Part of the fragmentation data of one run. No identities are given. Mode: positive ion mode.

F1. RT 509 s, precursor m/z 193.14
58.87 (93), 100.98 (17), 115.09 (14), 116.93 (473), 134.92 (38), 147.21 (14), 151.04 (14), 151.81 (999), 169.83 (28), 175.01 (194), 176.02 (12), 180.85 (15), 192.91 (10)

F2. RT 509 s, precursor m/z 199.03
66.87 (113), 68.92 (260), 71.97 (120), 78.86 (143), 80.88 (205), 82.92 (528), 86.01 (122), 92.90 (232), 94.94 (225), 96.99 (596), 100.05 (161), 106.99 (344), 110.92 (190), 114.02 (170), 121.01 (266), 125.00 (125), 128.16 (163), 157.93 (597), 180.14 (102), 181.01 (150), 189.45 (124), 199.15 (999)

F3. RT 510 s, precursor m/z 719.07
295.17 (46), 400.35 (435), 474.45 (225), 498.36 (510), 571.04 (62), 600.42 (248), 613.13 (129), 659.01 (999), 664.62 (118), 683.06 (210), 710.45 (327), 711.41 (268)

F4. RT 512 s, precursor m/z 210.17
113.14 (47), 127.86 (24), 140.25 (46), 147.02 (19), 151.06 (19), 154.14 (61), 164.95 (64), 167.03 (26), 168.08 (132), 168.89 (570), 169.73 (25), 174.00 (44), 178.19 (35), 182.01 (89), 183.02 (42), 186.66 (78), 189.20 (84), 192.12 (120), 193.03 (999), 194.16 (258), 194.99 (66), 210.15 (193)

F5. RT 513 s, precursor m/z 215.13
83.02 (12), 94.72 (25), 109.08 (36), 127.16 (19), 155.11 (31), 156.15 (21), 157.18 (14), 159.03 (48), 164.96 (28), 169.04 (13), 171.29 (25), 172.94 (13), 173.94 (106), 175.14 (15), 178.81 (52), 179.32 (11), 183.14 (34), 184.96 (19), 194.17 (39), 197.05 (139), 197.93 (15), 215.05 (999)

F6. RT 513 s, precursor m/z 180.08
58.95 (18), 79.00 (26), 95.09 (15), 110.78 (66), 116.82 (17), 122.24 (17), 123.04 (30), 124.89 (39), 135.15 (83), 137.04 (19), 138.20 (45), 138.95 (88), 139.82 (999), 144.89 (47), 148.15 (26), 154.11 (34), 159.93 (86), 163.05 (451), 164.05 (19), 166.19 (34), 169.17 (64), 179.86 (35)

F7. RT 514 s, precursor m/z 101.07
55.92 (15), 58.87 (304), 59.91 (999), 73.12 (80), 73.96 (19), 82.97 (221), 91.37 (17)

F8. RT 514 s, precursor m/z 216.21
124.12 (49), 129.74 (45), 133.07 (54), 155.08 (71), 166.99 (41), 170.01 (74), 171.12 (528), 174.14 (71), 174.89 (669), 181.13 (174), 183.88 (41), 188.13 (105), 188.93 (78), 192.47 (89), 193.07 (108), 194.91 (146), 195.87 (46), 198.06 (999), 199.00 (760), 206.97 (194), 207.63 (114), 216.02 (499)

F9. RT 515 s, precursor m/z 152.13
70.04 (29), 80.87 (33), 88.94 (58), 89.86 (83), 94.84 (42), 95.87 (33), 106.06 (39), 107.02 (125), 107.84 (735), 110.06 (282), 111.02 (472), 123.98 (207), 126.01 (42), 130.40 (41), 130.91 (688), 131.48 (566), 133.96 (297), 134.97 (999), 137.48 (51), 140.19 (420), 143.43 (79), 151.89 (504)

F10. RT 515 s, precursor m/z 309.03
98.07 (109), 122.86 (56), 149.12 (52), 210.81 (33), 221.74 (83), 228.87 (25), 234.92 (22), 244.98 (99), 255.82 (57), 262.95 (999), 264.08 (76), 264.87 (32), 267.88 (590), 270.45 (82), 273.14 (97), 277.06 (206), 280.06 (104), 281.00 (69), 283.04 (116), 285.70 (93), 290.24 (465), 291.20 (908)

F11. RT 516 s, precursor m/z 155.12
70.90 (50), 72.93 (672), 92.87 (35), 94.34 (32), 94.94 (327), 96.77 (55), 98.99 (35), 108.96 (290), 110.97 (201), 112.08 (122), 113.12 (69), 113.87 (372), 119.12 (34), 123.01 (422), 125.04 (171), 127.01 (210), 134.19 (144), 136.93 (385), 137.96 (202), 143.42 (57), 146.03 (83), 155.11 (999)

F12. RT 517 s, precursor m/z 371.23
110.91 (25), 117.06 (22), 128.98 (97), 132.96 (999), 146.98 (117), 176.94 (721), 219.16 (31), 221.12 (205), 223.17 (28), 239.04 (62), 239.90 (243), 240.64 (39), 241.28 (24), 259.04 (265), 264.93 (215), 267.16 (35), 283.08 (461), 309.32 (66), 324.91 (58), 327.05 (373), 329.79 (41), 353.12 (197)

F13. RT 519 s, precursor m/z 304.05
112.78 (73), 136.94 (229), 190.75 (116), 191.91 (117), 198.10 (238), 205.08 (67), 213.19 (189), 214.30 (63), 218.99 (95), 221.94 (79), 223.08 (252), 240.90 (130), 244.45 (173), 245.20 (297), 259.17 (450), 262.13 (66), 262.81 (999), 280.91 (310), 285.19 (433), 285.99 (705), 286.87 (512), 288.38 (70)

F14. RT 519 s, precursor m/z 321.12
135.23 (124), 149.06 (127), 156.11 (534), 163.20 (66), 191.06 (212), 194.04 (141), 219.09 (116), 237.01 (137), 239.99 (134), 247.26 (68), 254.84 (142), 260.89 (387), 275.11 (173), 276.24 (74), 279.43 (230), 280.03 (228), 285.13 (999), 286.28 (63), 297.29 (60), 302.80 (171), 303.36 (244), 321.19 (68)

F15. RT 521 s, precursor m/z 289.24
107.11 (45), 137.16 (79), 144.78 (233), 151.12 (55), 158.92 (118), 175.03 (90), 179.19 (180), 195.14 (95), 199.55 (268), 215.17 (284), 216.76 (57), 226.27 (157), 242.89 (509), 244.00 (85), 247.15 (147), 247.83 (754), 250.92 (78), 253.13 (204), 271.14 (999), 272.01 (225), 280.21 (82), 289.32 (240)

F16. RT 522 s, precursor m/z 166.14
58.68 (36), 74.89 (14), 99.79 (20), 107.08 (71), 116.06 (18), 119.95 (839), 122.04 (17), 123.20 (18), 123.96 (233), 124.93 (332), 126.08 (100), 128.13 (21), 138.03 (134), 139.12 (21), 142.93 (47), 144.81 (57), 145.55 (192), 146.09 (38), 148.00 (214), 148.92 (999), 153.56 (46), 165.97 (587)

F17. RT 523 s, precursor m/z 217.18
72.95 (264), 98.84 (402), 122.11 (150), 126.93 (476), 128.86 (150), 147.24 (139), 152.89 (105), 154.97 (410), 157.20 (131), 160.12 (204), 170.70 (427), 171.21 (355), 172.98 (767), 174.99 (435), 175.83 (458), 176.48 (187), 185.19 (156), 189.11 (181), 196.53 (186), 199.05 (999), 200.06 (251), 217.01 (873)

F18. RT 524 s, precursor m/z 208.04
83.95 (25), 112.13 (12), 121.02 (18), 130.97 (23), 149.03 (208), 149.93 (95), 151.14 (23), 151.86 (40), 162.26 (44), 163.07 (37), 164.04 (96), 165.24 (27), 165.95 (107), 166.92 (999), 180.28 (55), 184.89 (254), 187.24 (97), 189.21 (43), 190.06 (149), 191.25 (17), 196.28 (22), 208.12 (80)

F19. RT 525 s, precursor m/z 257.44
118.78 (125), 134.92 (298), 158.99 (103), 165.12 (123), 193.25 (129), 210.66 (107), 211.20 (289), 211.91 (341), 213.32 (154), 215.00 (259), 215.82 (339), 216.90 (173), 220.95 (170), 224.82 (111), 226.70 (132), 228.17 (105), 229.16 (235), 231.28 (124), 239.30 (999), 240.01 (829), 248.24 (729), 257.29 (173)

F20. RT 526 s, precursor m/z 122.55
59.03 (65), 78.89 (707), 80.92 (345), 86.07 (271), 94.11 (359), 95.10 (145), 101.50 (405), 102.08 (250), 102.59 (327), 103.92 (31), 104.94 (999), 107.08 (202), 108.17 (351), 113.56 (72), 119.98 (195)

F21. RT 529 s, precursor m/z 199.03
66.92 (103), 68.92 (319), 71.99 (127), 78.99 (117), 80.97 (334), 82.96 (520), 86.02 (129), 92.91 (231), 94.98 (255), 96.94 (508), 99.89 (226), 106.93 (298), 110.99 (187), 114.01 (173), 121.00 (353), 125.12 (125), 128.03 (136), 135.05 (102), 157.90 (964), 163.23 (120), 181.20 (154), 199.16 (999)

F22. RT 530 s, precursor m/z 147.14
57.17 (45), 72.79 (39), 73.29 (39), 76.93 (69), 87.03 (37), 90.89 (71), 101.01 (46), 104.23 (128), 105.14 (84), 106.02 (174), 118.90 (196), 119.58 (66), 125.48 (93), 126.09 (96), 126.64 (59), 128.95 (197), 129.88 (93), 131.78 (31), 134.90 (66), 137.96 (999), 138.59 (33), 147.03 (445)

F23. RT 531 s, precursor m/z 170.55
71.85 (171), 88.92 (999), 109.96 (13), 110.95 (18), 124.11 (19), 128.05 (13), 128.99 (17), 139.97 (14), 142.05 (20), 142.98 (13), 149.89 (80), 152.07 (62), 153.04 (72), 155.05 (60), 158.69 (40)

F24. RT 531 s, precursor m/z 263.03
159.03 (13), 190.87 (13), 207.10 (26), 216.96 (999), 220.96 (49), 222.00 (25), 226.95 (18), 232.87 (12), 234.03 (12), 234.86 (110), 244.14 (27), 245.01 (135), 262.93 (14)

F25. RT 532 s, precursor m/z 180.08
72.11 (10), 87.95 (66), 89.88 (129), 106.96 (45), 119.84 (36), 122.15 (22), 123.89 (41), 134.33 (25), 138.07 (27), 138.88 (70), 152.03 (94), 159.38 (330), 162.08 (82), 162.89 (90), 168.35 (334), 179.98 (999)

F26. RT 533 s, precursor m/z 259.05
131.98 (30), 140.92 (24), 164.83 (19), 171.04 (25), 172.16 (23), 182.94 (92), 185.15 (27), 201.12 (29), 207.00 (20), 212.73 (999), 213.26 (24), 214.01 (15), 214.81 (27), 216.86 (30), 217.44 (41), 217.94 (305), 222.97 (30), 226.91 (16), 235.83 (54), 240.26 (37), 241.09 (129), 242.05 (19)

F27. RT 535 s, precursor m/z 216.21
107.07 (39), 118.90 (107), 131.99 (50), 132.92 (56), 142.98 (50), 152.08 (43), 156.95 (38), 160.04 (219), 162.99 (41), 169.90 (75), 171.21 (144), 174.85 (598), 176.09 (52), 184.14 (55), 187.97 (47), 189.12 (51), 193.07 (56), 195.56 (192), 197.96 (584), 199.20 (999), 203.96 (136), 216.00 (385)

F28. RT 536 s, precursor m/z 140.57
57.79 (11), 80.87 (19), 82.92 (28), 95.11 (15), 96.08 (38), 97.98 (199), 98.87 (877), 99.98 (96), 111.03 (40), 112.18 (129), 113.09 (134), 119.46 (222), 120.00 (999), 121.95 (378), 122.91 (219), 128.28 (126), 128.95 (450)

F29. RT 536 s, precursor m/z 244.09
109.04 (48), 122.24 (77), 157.93 (60), 162.18 (124), 169.71 (47), 179.18 (95), 180.21 (45), 183.03 (44), 198.29 (337), 199.20 (492), 203.11 (999), 207.12 (31), 212.25 (70), 215.21 (36), 216.29 (67), 220.86 (61), 223.30 (137), 226.17 (410), 227.06 (557), 229.07 (177), 243.91 (170), 244.44 (200)

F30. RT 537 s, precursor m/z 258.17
100.05 (70), 123.18 (49), 137.18 (49), 147.71 (123), 149.22 (67), 152.17 (45), 164.03 (36), 165.11 (24), 175.00 (64), 213.01 (394), 215.29 (48), 216.97 (999), 221.69 (97), 226.30 (29), 230.09 (121), 237.09 (59), 240.19 (72), 240.93 (520), 248.85 (65), 249.40 (86), 256.40 (67), 258.01 (122)

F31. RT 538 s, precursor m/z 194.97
57.94 (28), 89.01 (30), 107.00 (20), 133.04 (36), 135.00 (147), 136.01 (24), 137.95 (39), 138.98 (11), 149.15 (27), 151.01 (11), 152.97 (42), 153.81 (999), 159.11 (18), 166.03 (41), 167.16 (12), 171.43 (11), 173.04 (12), 174.10 (29), 176.21 (16), 177.10 (100), 178.29 (16), 194.94 (35)

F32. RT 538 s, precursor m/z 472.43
201.17 (11), 287.13 (26), 303.23 (107), 336.07 (61), 354.88 (25), 362.50 (55), 381.39 (166), 420.34 (43), 426.45 (131), 427.20 (511), 429.96 (34), 430.70 (30), 431.42 (66), 436.70 (61), 441.37 (50), 454.82 (127), 455.45 (999), 463.41 (129)

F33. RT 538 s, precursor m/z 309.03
133.18 (89), 165.12 (54), 183.16 (66), 189.97 (84), 196.28 (74), 200.25 (53), 220.20 (212), 223.13 (249), 228.84 (170), 236.93 (82), 238.84 (74), 245.08 (227), 249.07 (60), 262.89 (999), 267.89 (316), 272.89 (137), 285.01 (49), 285.73 (199), 290.20 (137), 290.88 (502), 291.59 (267), 300.19 (86)

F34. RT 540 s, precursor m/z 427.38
129.09 (240), 141.17 (26), 147.09 (35), 149.10 (61), 231.08 (19), 251.22 (54), 268.96 (999), 280.08 (19), 287.00 (718), 288.79 (31), 291.18 (32), 302.31 (30), 315.13 (18), 321.02 (39), 357.37 (18), 363.87 (26), 380.82 (18), 382.28 (14), 409.17 (85), 410.06 (62), 418.18 (116), 419.26 (19)

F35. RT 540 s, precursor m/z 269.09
95.04 (170), 121.04 (49), 125.14 (49), 125.99 (43), 154.97 (115), 165.13 (61), 182.57 (78), 187.08 (211), 205.03 (55), 208.44 (62), 209.37 (57), 215.27 (88), 219.15 (135), 223.01 (186), 227.90 (105), 230.96 (61), 233.03 (523), 240.29 (65), 250.69 (370), 251.36 (999), 252.07 (124), 269.14 (217)

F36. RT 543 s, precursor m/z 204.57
82.94 (48), 84.78 (57), 122.01 (81), 123.98 (81), 135.94 (126), 144.03 (54), 158.08 (257), 158.98 (218), 159.85 (112), 160.99 (119), 162.15 (325), 162.99 (198), 174.76 (122), 177.09 (115), 179.26 (123), 180.11 (148), 183.56 (185), 184.49 (76), 186.03 (547), 187.14 (999), 196.12 (106), 203.03 (53)

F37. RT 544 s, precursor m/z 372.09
110.98 (37), 128.83 (56), 147.18 (39), 148.02 (37), 240.82 (83), 247.03 (30), 259.18 (273), 259.89 (55), 283.32 (52), 291.26 (60), 316.15 (35), 325.23 (34), 325.96 (999), 327.00 (111), 329.25 (43), 330.86 (283), 333.81 (30), 342.95 (31), 348.84 (45), 354.11 (162), 355.32 (111), 360.25 (57)

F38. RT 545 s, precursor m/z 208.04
110.09 (39), 111.02 (38), 124.25 (49), 126.07 (45), 135.28 (41), 143.97 (17), 149.17 (183), 163.04 (21), 163.94 (80), 166.03 (75), 166.89 (999), 172.97 (17), 175.12 (25), 179.98 (37), 182.09 (24), 182.80 (14), 184.86 (335), 190.13 (265), 191.12 (178), 193.79 (31), 199.27 (156), 208.17 (53)

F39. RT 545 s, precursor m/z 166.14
60.04 (50), 84.05 (21), 96.90 (71), 104.00 (41), 107.17 (92), 109.89 (55), 110.91 (144), 116.13 (28), 119.47 (28), 119.98 (796), 124.04 (631), 124.92 (999), 126.14 (30), 128.08 (11), 131.07 (206), 134.09 (43), 137.82 (99), 145.30 (945), 148.00 (330), 148.95 (948), 153.83 (159), 166.12 (877)

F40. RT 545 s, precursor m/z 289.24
90.94 (41), 120.82 (73), 144.96 (158), 145.53 (30), 159.05 (25), 169.20 (19), 170.86 (30), 185.01 (78), 201.21 (27), 202.09 (45), 203.11 (73), 216.59 (99), 220.81 (51), 225.93 (103), 230.05 (75), 243.06 (65), 247.12 (60), 247.89 (594), 265.61 (339), 271.08 (999), 272.08 (52), 289.25 (96)

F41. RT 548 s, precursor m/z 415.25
131.19 (44), 132.98 (999), 175.22 (48), 177.05 (757), 179.25 (30), 221.12 (377), 239.26 (73), 265.14 (163), 267.00 (26), 277.21 (38), 283.20 (84), 301.13 (41), 302.25 (67), 309.15 (406), 327.26 (425), 353.01 (47), 357.23 (51), 370.23 (33), 371.22 (577), 377.57 (44), 397.15 (244), 405.49 (30)

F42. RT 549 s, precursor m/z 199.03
68.92 (252), 70.99 (96), 72.05 (121), 78.91 (113), 80.90 (328), 82.88 (580), 92.95 (226), 94.96 (313), 96.95 (583), 99.98 (205), 106.95 (279), 110.99 (197), 114.03 (154), 120.99 (341), 124.98 (138), 127.99 (160), 134.96 (99), 157.94 (999), 163.08 (149), 181.06 (252), 189.40 (88), 199.17 (860)

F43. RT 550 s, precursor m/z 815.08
227.17 (26), 300.97 (183), 415.25 (21), 440.17 (21), 592.29 (55), 596.44 (107), 616.65 (162), 628.50 (26), 650.05 (69), 684.07 (174), 699.25 (104), 720.08 (999), 726.84 (174), 771.14 (66), 778.57 (343), 796.14 (174), 796.84 (180), 797.78 (594)

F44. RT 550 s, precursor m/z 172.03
71.85 (42), 88.92 (290), 89.94 (45), 125.85 (92), 128.94 (102), 130.94 (27), 150.76 (10), 154.11 (18), 154.83 (999), 172.00 (285)

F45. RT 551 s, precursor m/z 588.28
198.22 (45), 229.53 (56), 230.16 (137), 244.11 (56), 262.23 (80), 317.13 (146), 343.33 (109), 368.44 (44), 373.07 (275), 441.01 (78), 450.70 (62), 452.98 (157), 454.16 (73), 456.28 (171), 507.32 (127), 523.38 (55), 530.12 (87), 534.07 (338), 535.10 (999), 552.59 (179), 553.14 (900), 571.15 (166)

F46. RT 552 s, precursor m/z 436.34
148.74 (39), 149.90 (21), 226.14 (17), 232.93 (28), 261.47 (15), 292.22 (19), 314.16 (28), 321.14 (17), 373.15 (13), 379.06 (13), 390.99 (197), 392.07 (999), 394.09 (12), 397.01 (21), 407.31 (14), 419.00 (44), 420.11 (35), 427.84 (53)

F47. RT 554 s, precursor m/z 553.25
184.95 (122), 220.80 (66), 227.18 (158), 298.98 (196), 337.34 (281), 349.45 (80), 359.76 (319), 362.14 (124), 364.69 (231), 372.54 (129), 373.34 (239), 409.14 (125), 430.00 (210), 438.99 (177), 456.83 (147), 472.22 (72), 486.99 (318), 492.61 (57), 516.78 (58), 518.11 (60), 519.56 (188), 535.30 (999)

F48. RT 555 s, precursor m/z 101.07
56.53 (44), 59.02 (531), 59.83 (999), 71.00 (10), 73.02 (189), 80.42 (223), 82.95 (129), 89.00 (92), 97.95 (37), 101.15 (70)

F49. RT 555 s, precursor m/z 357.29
115.06 (46), 155.91 (62), 187.04 (40), 242.99 (102), 252.07 (46), 263.33 (123), 268.14 (57), 279.22 (63), 285.23 (40), 291.08 (102), 294.16 (108), 297.24 (39), 300.80 (82), 311.13 (234), 311.86 (81), 315.84 (153), 322.11 (53), 339.06 (214), 340.33 (999), 340.97 (92), 347.98 (65), 351.73 (155)

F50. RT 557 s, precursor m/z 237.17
101.04 (277), 102.97 (915), 116.94 (455), 121.07 (168), 134.92 (105), 145.20 (73), 153.25 (58), 160.89 (787), 175.04 (65), 177.03 (60), 178.91 (444), 181.14 (61), 191.03 (172), 192.15 (73), 194.06 (99), 195.07 (186), 195.92 (248), 209.07 (79), 213.73 (48), 219.03 (999), 220.32 (51), 236.96 (231)

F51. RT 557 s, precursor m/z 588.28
229.03 (140), 276.12 (160), 286.24 (126), 362.12 (48), 374.23 (80), 390.91 (62), 392.12 (175), 408.23 (64), 443.18 (180), 458.29 (70), 461.34 (58), 466.45 (86), 500.31 (78), 515.75 (148), 531.63 (64), 533.27 (95), 536.31 (999), 553.00 (214), 553.91 (402), 571.21 (78), 572.80 (181), 579.80 (135)

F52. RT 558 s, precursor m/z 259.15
106.99 (42), 162.06 (54), 165.03 (42), 175.04 (34), 184.99 (64), 212.41 (126), 212.92 (592), 216.86 (197), 217.96 (999), 220.25 (50), 221.00 (55), 223.14 (134), 228.87 (46), 231.07 (164), 234.94 (60), 235.95 (84), 237.06 (47), 240.08 (45), 241.04 (739), 248.49 (92), 250.51 (40), 259.31 (944)

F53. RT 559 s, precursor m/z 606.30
449.13 (108), 512.70 (345), 524.47 (159), 541.04 (175), 543.48 (588), 544.94 (173), 560.98 (999), 569.81 (289), 573.28 (213), 588.30 (563), 589.08 (51)

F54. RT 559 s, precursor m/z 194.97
58.04 (19), 89.00 (62), 133.05 (59), 134.98 (129), 138.00 (60), 151.07 (35), 152.90 (45), 153.81 (999), 159.10 (14), 166.16 (29), 167.03 (15), 171.81 (24), 174.54 (12), 176.05 (17), 177.03 (131), 178.09 (11), 195.04 (57)

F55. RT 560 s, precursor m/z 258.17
115.05 (51), 123.92 (227), 151.98 (115), 171.15 (65), 174.22 (45), 177.96 (56), 185.76 (131), 195.14 (111), 195.84 (86), 197.16 (204), 197.99 (150), 199.18 (73), 211.86 (94), 213.20 (676), 215.07 (232), 217.04 (999), 221.80 (134), 225.65 (148), 240.17 (694), 241.23 (672), 249.13 (184), 258.20 (240)

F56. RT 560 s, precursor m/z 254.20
96.18 (109), 97.01 (59), 160.25 (64), 182.51 (201), 198.04 (112), 201.24 (80), 202.18 (70), 204.30 (343), 208.15 (85), 209.12 (122), 210.11 (124), 213.08 (228), 216.15 (96), 218.08 (129), 219.04 (57), 222.14 (119), 227.16 (58), 229.70 (266), 236.02 (456), 237.06 (826), 245.38 (93), 254.15 (999)

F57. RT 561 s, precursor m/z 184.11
83.88 (17), 96.91 (10), 101.97 (102), 125.12 (6), 128.06 (27), 138.08 (10), 139.17 (8), 139.99 (7), 141.92 (134), 142.86 (345), 156.02 (128), 160.83 (13), 162.92 (55), 163.49 (24), 165.90 (53), 167.09 (9), 169.05 (12), 172.28 (23), 184.03 (999)

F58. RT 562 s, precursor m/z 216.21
102.04 (15), 110.04 (20), 118.00 (25), 128.70 (24), 134.20 (32), 145.45 (25), 152.15 (35), 155.64 (120), 160.05 (16), 167.06 (48), 169.95 (16), 170.96 (160), 174.82 (726), 180.07 (78), 183.71 (10), 187.80 (16), 188.93 (89), 198.03 (999), 199.06 (483), 206.46 (135), 215.90 (813)

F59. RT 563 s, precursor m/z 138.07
68.13 (69), 69.00 (23), 70.05 (33), 71.87 (35), 92.86 (65), 95.15 (85), 96.88 (265), 108.98 (120), 109.95 (92), 110.99 (92), 116.91 (415), 117.48 (649), 119.99 (999), 120.98 (347), 121.86 (65), 126.22 (206), 128.56 (206), 138.10 (813)

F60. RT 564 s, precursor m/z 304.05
216.15 (215), 217.39 (102), 222.09 (292), 235.70 (82), 243.01 (106), 247.26 (109), 248.01 (129), 251.20 (124), 255.74 (97), 257.29 (123), 258.76 (218), 262.83 (999), 267.61 (94), 269.03 (260), 272.39 (102), 280.67 (102), 285.30 (329), 285.95 (642), 286.76 (177), 287.31 (155), 297.29 (220), 304.39 (101)

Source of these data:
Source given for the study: sea water
Mass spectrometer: TSQ Vantage (Thermo Scientific)
Run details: setting: coastal bay, surface water; material: surface seawater; method: reverse phase LC, TSQ Vantage SRM, ESI
Dataset: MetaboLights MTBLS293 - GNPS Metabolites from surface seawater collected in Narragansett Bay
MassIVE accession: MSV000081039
